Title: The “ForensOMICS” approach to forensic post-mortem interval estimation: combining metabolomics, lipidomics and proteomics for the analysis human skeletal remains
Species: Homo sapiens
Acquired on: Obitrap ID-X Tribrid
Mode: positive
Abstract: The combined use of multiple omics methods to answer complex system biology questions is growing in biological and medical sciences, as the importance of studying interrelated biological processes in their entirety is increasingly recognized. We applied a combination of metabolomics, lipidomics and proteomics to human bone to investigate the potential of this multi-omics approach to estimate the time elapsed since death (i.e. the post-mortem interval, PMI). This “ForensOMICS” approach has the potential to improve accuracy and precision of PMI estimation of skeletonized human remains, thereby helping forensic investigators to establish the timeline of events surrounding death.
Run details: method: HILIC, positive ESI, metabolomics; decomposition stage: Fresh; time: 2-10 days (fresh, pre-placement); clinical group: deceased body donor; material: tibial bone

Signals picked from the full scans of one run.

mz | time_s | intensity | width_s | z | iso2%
378.321 | 101 | 8.2e4 | 2 | - | -
593.087 | 101 | 5.7e4 | 5 | - | -
493.326 | 101 | 5.0e4 | 3 | - | -
727.024 | 101 | 5.0e4 | 3 | - | -
422.347 | 102 | 8.5e4 | 4 | - | -
244.190 | 103 | 2.8e5 | 6 | - | -
719.468 | 103 | 2.7e5 | 4 | 1 | -
660.466 | 103 | 2.6e5 | 4 | - | -
700.497 | 103 | 2.0e5 | 5 | - | -
518.403 | 103 | 1.5e5 | 6 | 1 | -
679.437 | 103 | 1.3e5 | 5 | - | -
279.158 | 103 | 1.3e5 | 9 | - | -
523.359 | 103 | 1.1e5 | 3 | - | -
771.600 | 103 | 1.0e5 | 5 | - | -
489.313 | 103 | 9.8e4 | 6 | - | -
163.075 | 103 | 8.4e4 | 3 | - | -
331.001 | 103 | 6.2e4 | 6 | - | -
946.700 | 104 | 2.8e5 | 5 | 1 | -
990.726 | 104 | 2.6e5 | 4 | 1 | -
155.046 | 104 | 2.5e5 | 4 | - | -
686.481 | 104 | 2.4e5 | 5 | 1 | -
786.590 | 104 | 2.3e5 | 5 | 1 | -
918.668 | 104 | 2.2e5 | 5 | 1 | -
675.674 | 104 | 2.0e5 | 3 | - | -
173.132 | 104 | 1.8e5 | 4 | - | -
744.523 | 104 | 1.6e5 | 4 | - | -
544.420 | 104 | 1.5e5 | 5 | - | -
362.334 | 104 | 1.5e5 | 4 | - | -
538.517 | 104 | 1.1e5 | 4 | - | -
198.185 | 104 | 1.1e5 | 4 | - | -
646.450 | 104 | 1.1e5 | 6 | - | -
705.452 | 104 | 9.8e4 | 4 | - | -
250.999 | 104 | 6.8e4 | 9 | - | -
635.477 | 104 | 6.0e4 | 4 | - | -
758.596 | 104 | 2.9e5 | 4 | 1 | -
830.617 | 104 | 2.6e5 | 6 | 1 | -
874.642 | 104 | 2.3e5 | 4 | 1 | -
962.696 | 104 | 2.2e5 | 4 | 1 | -
499.396 | 104 | 1.7e5 | 3 | - | -
558.443 | 104 | 1.4e5 | 6 | - | -
397.328 | 104 | 1.2e5 | 3 | - | -
427.339 | 104 | 1.2e5 | 2 | - | -
504.381 | 104 | 1.2e5 | 6 | - | -
471.364 | 104 | 1.1e5 | 3 | - | -
756.529 | 104 | 1.1e5 | 4 | - | -
490.366 | 104 | 1.1e5 | 4 | - | -
515.390 | 104 | 1.0e5 | 4 | - | -
510.399 | 104 | 9.2e4 | 9 | - | -
685.475 | 104 | 9.0e4 | 4 | - | -
449.382 | 104 | 8.9e4 | 4 | - | -
336.325 | 105 | 2.9e5 | 6 | - | -
441.354 | 105 | 2.8e5 | 3 | - | -
598.487 | 105 | 2.7e5 | 5 | 1 | -
447.403 | 105 | 2.6e5 | 6 | - | -
727.534 | 105 | 2.2e5 | 4 | - | -
323.211 | 105 | 2.0e5 | 4 | - | -
408.331 | 105 | 2.0e5 | 6 | - | -
633.461 | 105 | 1.9e5 | 3 | - | -
133.101 | 105 | 1.8e5 | 6 | - | -
351.179 | 105 | 1.8e5 | 5 | - | -
463.398 | 105 | 1.7e5 | 7 | - | -
412.389 | 105 | 1.7e5 | 3 | - | -
665.420 | 105 | 1.7e5 | 5 | - | -
393.376 | 105 | 1.7e5 | 6 | - | -
385.293 | 105 | 1.6e5 | 2 | - | -
632.435 | 105 | 1.5e5 | 6 | - | -
802.622 | 105 | 1.5e5 | 6 | - | -
355.282 | 105 | 1.5e5 | 3 | - | -
191.142 | 105 | 1.4e5 | 4 | - | -
874.782 | 105 | 1.4e5 | 8 | 1 | -
413.323 | 105 | 1.4e5 | 2 | - | -
642.513 | 105 | 1.3e5 | 6 | - | -
467.278 | 105 | 1.3e5 | 4 | - | -
846.648 | 105 | 1.2e5 | 7 | - | -
457.349 | 105 | 1.1e5 | 3 | - | -
408.308 | 105 | 1.1e5 | 4 | - | -
501.376 | 105 | 1.1e5 | 3 | - | -
189.111 | 105 | 1.1e5 | 4 | - | -
691.435 | 105 | 9.6e4 | 3 | - | -
646.493 | 105 | 9.1e4 | 2 | - | -
900.798 | 105 | 8.6e4 | 6 | 1 | -
235.168 | 105 | 8.5e4 | 5 | - | -
487.359 | 105 | 2.5e5 | 5 | - | -
429.318 | 105 | 2.2e5 | 3 | - | -
289.273 | 105 | 1.9e5 | 3 | - | -
325.224 | 105 | 1.7e5 | 4 | - | -
792.560 | 105 | 1.6e5 | 7 | - | -
322.294 | 105 | 1.5e5 | 4 | - | -
491.429 | 105 | 1.4e5 | 4 | - | -
712.504 | 105 | 1.4e5 | 4 | - | -
775.485 | 105 | 1.3e5 | 6 | - | -
687.431 | 105 | 1.2e5 | 7 | - | -
149.096 | 105 | 1.2e5 | 3 | - | -
554.424 | 105 | 1.2e5 | 4 | - | -
730.506 | 105 | 1.1e5 | 5 | - | -
366.285 | 105 | 1.1e5 | 5 | - | -
466.373 | 105 | 1.1e5 | 6 | - | -
291.231 | 105 | 1.0e5 | 3 | - | -
691.464 | 105 | 1.0e5 | 4 | - | -
598.451 | 105 | 1.0e5 | 5 | - | -
701.501 | 105 | 9.5e4 | 5 | - | -
444.332 | 106 | 2.7e5 | 5 | - | -
203.091 | 106 | 2.2e5 | 5 | - | -
482.368 | 106 | 1.9e5 | 6 | - | -
484.410 | 106 | 1.9e5 | 5 | - | -
356.279 | 106 | 1.7e5 | 5 | - | -
836.086 | 106 | 1.5e5 | 6 | - | -
531.385 | 106 | 1.4e5 | 4 | - | -
321.241 | 107 | 2.8e5 | 5 | - | -
407.336 | 108 | 2.2e5 | 6 | - | -
158.153 | 108 | 1.4e5 | 3 | - | -
410.347 | 108 | 1.2e5 | 5 | - | -
821.595 | 108 | 1.2e5 | 3 | - | -
280.234 | 108 | 9.3e4 | 5 | - | -
308.278 | 108 | 2.4e5 | 5 | - | -
173.153 | 108 | 2.2e5 | 5 | - | -
364.313 | 108 | 2.0e5 | 4 | - | -
303.231 | 108 | 1.8e5 | 5 | - | -
279.195 | 108 | 1.8e5 | 3 | - | -
585.475 | 108 | 1.7e5 | 8 | - | -
319.226 | 108 | 1.4e5 | 11 | - | -
440.357 | 108 | 1.4e5 | 3 | - | -
324.273 | 108 | 1.4e5 | 4 | - | -
192.138 | 108 | 1.3e5 | 3 | - | -
901.623 | 108 | 1.0e5 | 6 | - | -
672.488 | 109 | 2.9e5 | 3 | - | -
716.550 | 109 | 2.5e5 | 6 | - | -
297.241 | 109 | 2.2e5 | 13 | - | -
716.514 | 109 | 1.9e5 | 5 | - | -
688.984 | 109 | 1.7e5 | 7 | - | -
296.229 | 109 | 1.7e5 | 10 | - | -
454.373 | 109 | 1.1e5 | 4 | - | -
716.434 | 109 | 1.0e5 | 4 | - | -
289.215 | 109 | 7.7e4 | 3 | - | -
768.536 | 109 | 2.9e5 | 3 | 2 | -
760.576 | 109 | 2.8e5 | 6 | - | -
532.383 | 109 | 2.6e5 | 5 | - | -
576.409 | 109 | 2.3e5 | 5 | 1 | -
358.240 | 109 | 2.1e5 | 6 | - | -
507.394 | 109 | 2.1e5 | 9 | - | -
923.696 | 109 | 2.0e5 | 7 | - | -
710.495 | 109 | 1.6e5 | 7 | 2 | -
100.521 | 109 | 1.6e5 | 6 | - | -
100.523 | 109 | 1.5e5 | 7 | - | -
577.742 | 109 | 1.4e5 | 3 | - | -
105.413 | 109 | 1.3e5 | 7 | - | -
508.324 | 109 | 1.3e5 | 5 | - | -
857.597 | 109 | 1.1e5 | 6 | - | -
267.195 | 109 | 1.0e5 | 3 | - | -
359.219 | 109 | 9.8e4 | 4 | - | -
546.399 | 109 | 9.6e4 | 3 | - | -
383.268 | 109 | 9.5e4 | 3 | - | -
100.634 | 109 | 9.1e4 | 5 | - | -
293.195 | 110 | 2.5e5 | 5 | - | -
732.509 | 110 | 2.4e5 | 6 | 2 | -
217.161 | 110 | 2.3e5 | 5 | - | -
804.603 | 110 | 2.2e5 | 8 | - | -
620.435 | 110 | 1.9e5 | 5 | - | -
790.549 | 110 | 1.8e5 | 9 | 2 | -
760.540 | 110 | 1.8e5 | 5 | - | -
541.415 | 110 | 1.6e5 | 6 | - | -
100.632 | 110 | 1.0e5 | 6 | - | -
799.555 | 110 | 1.0e5 | 5 | - | -
324.252 | 110 | 9.4e4 | 6 | - | -
105.526 | 110 | 8.6e4 | 5 | - | -
754.520 | 110 | 1.3e5 | 6 | - | -
416.267 | 111 | 2.0e5 | 2 | - | -
717.517 | 111 | 2.0e5 | 5 | - | -
733.548 | 111 | 1.5e5 | 5 | - | -
568.399 | 111 | 1.4e5 | 5 | - | -
717.553 | 111 | 1.3e5 | 5 | - | -
804.488 | 111 | 1.2e5 | 3 | - | -
101.059 | 111 | 1.0e5 | 3 | - | -
342.263 | 112 | 1.5e5 | 5 | - | -
650.964 | 112 | 1.5e5 | 4 | - | -
460.293 | 113 | 2.9e5 | 5 | - | -
488.324 | 113 | 1.5e5 | 5 | - | -
110.304 | 113 | 1.5e5 | 4 | - | -
105.415 | 113 | 1.4e5 | 7 | - | -
110.306 | 113 | 1.4e5 | 3 | - | -
892.540 | 113 | 1.3e5 | 6 | - | -
705.512 | 113 | 2.6e5 | 7 | - | -
656.399 | 114 | 2.0e5 | 5 | - | -
102.300 | 114 | 8.8e4 | 7 | - | -
504.319 | 115 | 2.1e5 | 4 | - | -
437.373 | 115 | 1.5e5 | 5 | - | -
892.655 | 115 | 1.4e5 | 6 | - | -
214.180 | 115 | 1.2e5 | 5 | - | -
115.198 | 115 | 1.2e5 | 5 | - | -
115.197 | 115 | 1.1e5 | 7 | - | -
102.298 | 115 | 8.2e4 | 7 | - | -
848.628 | 115 | 2.2e5 | 7 | - | -
291.195 | 115 | 2.0e5 | 10 | - | -
329.004 | 115 | 1.8e5 | 14 | - | -
316.193 | 115 | 1.7e5 | 2 | - | -
120.088 | 115 | 1.1e5 | 3 | - | -
115.308 | 115 | 9.1e4 | 3 | - | -
609.435 | 116 | 1.7e5 | 4 | - | -
468.388 | 117 | 2.9e5 | 5 | - | -
534.719 | 117 | 2.8e5 | 4 | - | -
275.200 | 117 | 2.8e5 | 3 | - | -
771.551 | 117 | 2.4e5 | 3 | - | -
148.362 | 117 | 2.1e5 | 4 | - | -
153.866 | 117 | 1.9e5 | 5 | - | -
309.226 | 118 | 1.6e5 | 5 | - | -
779.049 | 119 | 2.8e5 | 4 | - | -
788.476 | 119 | 2.7e5 | 5 | - | -
164.873 | 119 | 2.5e5 | 2 | - | -
164.869 | 119 | 2.3e5 | 3 | - | -
159.369 | 119 | 1.8e5 | 3 | - | -
349.198 | 119 | 1.5e5 | 3 | - | -
227.164 | 119 | 1.4e5 | 4 | - | -
630.459 | 120 | 2.8e5 | 2 | - | -
297.241 | 120 | 1.8e5 | 5 | - | -
170.376 | 121 | 2.0e5 | 2 | - | -
469.295 | 122 | 2.2e5 | 4 | - | -
291.195 | 122 | 1.4e5 | 5 | - | -
705.982 | 122 | 1.4e5 | 3 | - | -
491.810 | 122 | 1.3e5 | 5 | - | -
186.882 | 123 | 1.2e5 | 4 | - | -
256.190 | 124 | 2.1e5 | 3 | - | -
750.007 | 124 | 1.7e5 | 4 | - | -
784.059 | 124 | 1.6e5 | 3 | - | -
513.822 | 124 | 1.1e5 | 5 | - | -
739.018 | 124 | 2.9e5 | 3 | 2 | -
761.031 | 124 | 2.3e5 | 5 | 2 | -
520.378 | 124 | 1.8e5 | 3 | - | -
192.385 | 124 | 9.6e4 | 5 | - | -
702.993 | 125 | 2.9e5 | 4 | - | -
513.365 | 125 | 2.5e5 | 3 | - | -
725.008 | 125 | 2.1e5 | 5 | - | -
363.219 | 125 | 1.3e5 | 3 | - | -
242.174 | 126 | 1.2e5 | 4 | - | -
500.378 | 126 | 1.1e5 | 4 | - | -
251.200 | 126 | 7.5e4 | 3 | - | -
290.174 | 126 | 1.6e5 | 2 | - | -
266.173 | 126 | 1.5e5 | 5 | - | -
557.347 | 127 | 1.6e5 | 4 | - | -
557.848 | 127 | 2.4e5 | 2 | - | -
790.556 | 127 | 1.7e5 | 4 | - | -
827.584 | 127 | 1.5e5 | 4 | - | -
277.227 | 127 | 1.3e5 | 6 | - | -
117.091 | 127 | 6.7e4 | 4 | - | -
601.372 | 128 | 2.6e5 | 3 | - | -
736.025 | 128 | 2.2e5 | 5 | - | -
291.195 | 128 | 1.3e5 | 8 | - | -
769.036 | 128 | 1.2e5 | 4 | - | -
313.236 | 128 | 2.6e5 | 5 | - | -
948.717 | 128 | 1.9e5 | 5 | - | -
237.169 | 128 | 1.6e5 | 5 | - | -
504.022 | 128 | 1.2e5 | 5 | - | -
992.742 | 129 | 2.8e5 | 4 | - | -
193.143 | 129 | 1.9e5 | 5 | - | -
515.029 | 129 | 1.9e5 | 4 | 3 | -
337.236 | 129 | 1.7e5 | 5 | - | -
528.404 | 129 | 1.5e5 | 6 | - | -
621.395 | 129 | 1.5e5 | 5 | - | -
709.444 | 129 | 1.5e5 | 6 | - | -
275.200 | 129 | 1.4e5 | 6 | - | -
317.210 | 129 | 1.3e5 | 4 | - | -
301.215 | 130 | 2.5e5 | 5 | - | -
644.457 | 130 | 2.0e5 | 5 | - | -
529.704 | 130 | 1.8e5 | 3 | 3 | -
333.205 | 130 | 1.6e5 | 5 | - | -
352.218 | 130 | 9.4e4 | 5 | - | -
335.221 | 130 | 2.6e5 | 5 | - | -
349.198 | 130 | 2.2e5 | 6 | - | -
277.215 | 130 | 2.1e5 | 6 | - | -
214.143 | 130 | 1.9e5 | 4 | - | -
391.209 | 130 | 1.7e5 | 9 | - | -
786.041 | 130 | 1.5e5 | 7 | 2 | -
226.143 | 130 | 1.4e5 | 2 | - | -
433.281 | 130 | 1.1e5 | 6 | - | -
111.091 | 130 | 1.0e5 | 4 | - | -
307.189 | 130 | 9.8e4 | 2 | - | -
172.133 | 130 | 9.2e4 | 4 | - | -
610.575 | 130 | 8.3e4 | 2 | - | -
185.128 | 130 | 8.1e4 | 6 | - | -
388.268 | 130 | 5.8e4 | 4 | - | -
100.182 | 130 | 5.5e4 | 5 | - | -
601.754 | 131 | 2.7e5 | 3 | - | -
668.617 | 131 | 2.3e5 | 3 | - | -
608.765 | 131 | 1.9e5 | 4 | - | -
198.148 | 131 | 1.7e5 | 4 | - | -
367.209 | 131 | 1.7e5 | 9 | - | -
155.106 | 131 | 1.6e5 | 4 | - | -
638.606 | 131 | 1.5e5 | 2 | - | -
544.380 | 131 | 1.4e5 | 6 | - | -
407.204 | 131 | 1.4e5 | 5 | - | -
173.117 | 131 | 1.4e5 | 4 | - | -
640.585 | 131 | 1.3e5 | 3 | - | -
405.151 | 131 | 1.3e5 | 3 | - | -
327.215 | 131 | 1.1e5 | 4 | - | -
100.236 | 131 | 1.0e5 | 2 | - | -
100.237 | 131 | 1.0e5 | 4 | - | -
461.290 | 131 | 9.2e4 | 5 | 2 | -
279.231 | 131 | 6.2e4 | 3 | - | -
274.164 | 131 | 1.6e5 | 4 | - | -
577.400 | 131 | 1.5e5 | 6 | - | -
229.117 | 132 | 1.1e5 | 3 | - | -
666.971 | 133 | 1.9e5 | 5 | - | -
544.714 | 133 | 1.7e5 | 3 | - | -
599.421 | 133 | 1.2e5 | 4 | - | -
592.075 | 133 | 9.4e4 | 7 | - | -
152.070 | 133 | 9.1e4 | 5 | - | -
103.075 | 133 | 7.8e4 | 3 | - | -
690.994 | 133 | 6.9e4 | 3 | - | -
197.091 | 133 | 5.8e4 | 3 | - | -
323.183 | 133 | 4.4e4 | 5 | - | -
368.425 | 133 | 1.4e5 | 3 | - | -
253.164 | 133 | 1.2e5 | 3 | - | -
384.223 | 133 | 1.1e5 | 3 | - | -
388.236 | 133 | 9.4e4 | 3 | - | -
660.985 | 133 | 9.2e4 | 6 | - | -
235.169 | 133 | 6.9e4 | 5 | - | -
395.240 | 133 | 6.4e4 | 5 | - | -
314.216 | 133 | 6.0e4 | 6 | - | -
103.955 | 133 | 5.5e4 | 6 | - | -
133.085 | 133 | 5.3e4 | 4 | - | -
577.866 | 133 | 5.1e4 | 5 | - | -
616.093 | 134 | 2.1e5 | 6 | 3 | -
394.228 | 134 | 1.1e5 | 6 | - | -
631.104 | 134 | 1.0e5 | 6 | 3 | -
573.731 | 134 | 1.0e5 | 6 | 3 | -
114.066 | 134 | 6.7e4 | 12 | - | -
297.242 | 134 | 6.0e4 | 9 | - | -
102.626 | 134 | 4.3e4 | 3 | - | -
358.243 | 134 | 7.4e4 | 5 | - | -
432.262 | 134 | 7.3e4 | 6 | - | -
674.466 | 134 | 6.4e4 | 6 | - | -
270.144 | 135 | 2.9e5 | 4 | - | -
483.376 | 135 | 2.6e5 | 3 | - | -
710.996 | 135 | 2.6e5 | 3 | - | -
223.153 | 135 | 2.6e5 | 5 | - | -
816.638 | 135 | 2.5e5 | 3 | - | -
594.444 | 135 | 2.5e5 | 5 | - | -
535.900 | 135 | 2.4e5 | 2 | 2 | -
327.007 | 135 | 2.1e5 | 11 | - | -
428.248 | 135 | 2.1e5 | 3 | - | -
687.429 | 135 | 2.0e5 | 2 | - | -
482.404 | 135 | 1.9e5 | 3 | - | -
564.357 | 135 | 1.8e5 | 6 | - | -
652.955 | 135 | 1.8e5 | 3 | - | -
700.557 | 135 | 1.8e5 | 2 | - | -
829.565 | 135 | 1.8e5 | 5 | 2 | -
494.811 | 135 | 1.7e5 | 5 | - | -
526.430 | 135 | 1.7e5 | 4 | - | -
732.509 | 135 | 1.7e5 | 6 | - | -
559.055 | 135 | 1.6e5 | 5 | 3 | -
596.508 | 135 | 1.5e5 | 2 | - | -
437.235 | 135 | 1.5e5 | 3 | - | -
508.659 | 135 | 1.5e5 | 2 | - | -
309.141 | 135 | 1.5e5 | 3 | - | -
393.210 | 135 | 1.4e5 | 3 | - | -
808.054 | 135 | 1.4e5 | 6 | - | -
552.482 | 135 | 1.3e5 | 5 | - | -
242.283 | 135 | 1.2e5 | 2 | - | -
239.138 | 135 | 1.1e5 | 5 | - | -
184.985 | 135 | 1.0e5 | 3 | - | -
105.074 | 135 | 9.0e4 | 3 | - | -
102.627 | 135 | 7.1e4 | 3 | - | -
217.106 | 135 | 6.2e4 | 5 | - | -
257.099 | 136 | 1.2e5 | 4 | - | -
256.299 | 137 | 1.7e5 | 3 | - | -
733.010 | 137 | 1.4e5 | 3 | - | -
286.310 | 137 | 9.9e4 | 3 | - | -
527.329 | 137 | 8.5e4 | 5 | - | -
652.791 | 137 | 8.0e4 | 8 | - | -
267.158 | 137 | 7.5e4 | 9 | - | -
696.982 | 137 | 5.5e4 | 5 | - | -
675.470 | 137 | 4.8e4 | 10 | - | -
852.080 | 137 | 4.8e4 | 5 | - | -
542.440 | 137 | 4.5e4 | 3 | - | -
969.668 | 137 | 1.2e5 | 3 | - | -
476.287 | 137 | 5.5e4 | 3 | - | -
200.127 | 137 | 4.2e4 | 5 | - | -
755.023 | 138 | 1.1e5 | 5 | - | -
645.779 | 138 | 8.0e4 | 3 | - | -
718.493 | 138 | 7.6e4 | 5 | - | -
201.109 | 138 | 6.6e4 | 4 | - | -
402.269 | 138 | 6.4e4 | 3 | - | -
606.749 | 138 | 4.4e4 | 4 | - | -
144.065 | 138 | 5.1e4 | 5 | - | -
588.740 | 139 | 9.2e4 | 4 | - | -
185.091 | 139 | 4.4e4 | 4 | - | -
279.158 | 139 | 4.6e4 | 6 | - | -
267.180 | 139 | 4.5e4 | 3 | - | -
258.278 | 140 | 2.9e5 | 4 | - | -
776.534 | 140 | 1.2e5 | 6 | 2 | -
215.102 | 140 | 7.2e4 | 5 | - | -
718.995 | 140 | 6.2e4 | 6 | - | -
617.757 | 140 | 4.6e4 | 7 | - | -
616.457 | 141 | 2.2e5 | 17 | - | -
696.482 | 141 | 1.7e5 | 8 | - | -
534.387 | 141 | 1.2e5 | 6 | - | -
798.548 | 141 | 9.9e4 | 5 | 2 | -
920.685 | 141 | 9.3e4 | 6 | - | -
721.505 | 141 | 8.5e4 | 6 | 1 | -
740.507 | 141 | 8.2e4 | 5 | 2 | -
549.342 | 141 | 7.5e4 | 4 | 2 | -
